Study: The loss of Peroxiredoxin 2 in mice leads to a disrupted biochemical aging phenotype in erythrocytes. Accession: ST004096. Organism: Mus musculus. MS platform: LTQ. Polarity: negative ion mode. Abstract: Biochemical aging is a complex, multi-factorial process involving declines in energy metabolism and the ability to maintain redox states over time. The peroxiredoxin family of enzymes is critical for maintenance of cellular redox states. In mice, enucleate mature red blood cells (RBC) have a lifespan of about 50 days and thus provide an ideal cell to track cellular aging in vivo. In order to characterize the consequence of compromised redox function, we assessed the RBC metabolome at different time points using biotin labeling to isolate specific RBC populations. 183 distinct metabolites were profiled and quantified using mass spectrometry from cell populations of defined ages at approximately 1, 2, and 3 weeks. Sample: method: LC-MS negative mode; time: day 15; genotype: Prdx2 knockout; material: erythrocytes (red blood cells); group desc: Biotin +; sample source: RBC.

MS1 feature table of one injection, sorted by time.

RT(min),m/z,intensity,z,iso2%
4.64,566.5,1.8e3,-,-
4.64,482.4,1.7e3,-,-
4.64,260.3,1.6e3,-,-
4.64,337.1,1.4e3,-,-
4.64,604.4,1.4e3,-,-
4.64,446.9,1.3e3,-,-
4.65,328.7,5.9e3,-,-
4.65,301.1,3.3e3,-,-
4.65,524.4,2.6e3,-,-
4.65,454.4,2.5e3,-,-
4.65,428.9,2.3e3,-,-
4.65,403.2,2.1e3,-,-
4.65,302.3,1.9e3,-,-
4.65,370.3,1.8e3,-,-
4.65,274.2,1.6e3,-,-
4.65,503.5,1.5e3,-,-
4.65,649.3,1.4e3,-,-
4.65,490.6,1.4e3,-,-
4.66,266.4,1.1e4,-,-
4.66,251.1,6.2e3,-,-
4.66,418.4,4.7e3,1,-
4.66,356.2,3.3e3,-,-
4.66,374.4,2.2e3,-,-
4.66,573.1,2.2e3,-,-
4.66,268.3,2.0e3,-,-
4.66,414.7,1.7e3,-,-
4.66,691.5,1.5e3,-,-
4.66,438.2,1.4e3,-,-
4.66,460.9,2.8e3,-,-
4.66,371.1,2.6e3,-,-
4.66,523.2,2.5e3,-,-
4.66,432.2,1.8e3,-,-
4.66,650.5,1.6e3,-,-
4.66,433.2,1.4e3,-,-
4.66,742.3,1.4e3,-,-
4.67,144.3,7.7e3,-,-
4.67,288.4,3.9e3,-,-
4.67,434.5,2.7e3,-,-
4.67,368.3,2.0e3,-,-
4.67,702.6,1.9e3,-,-
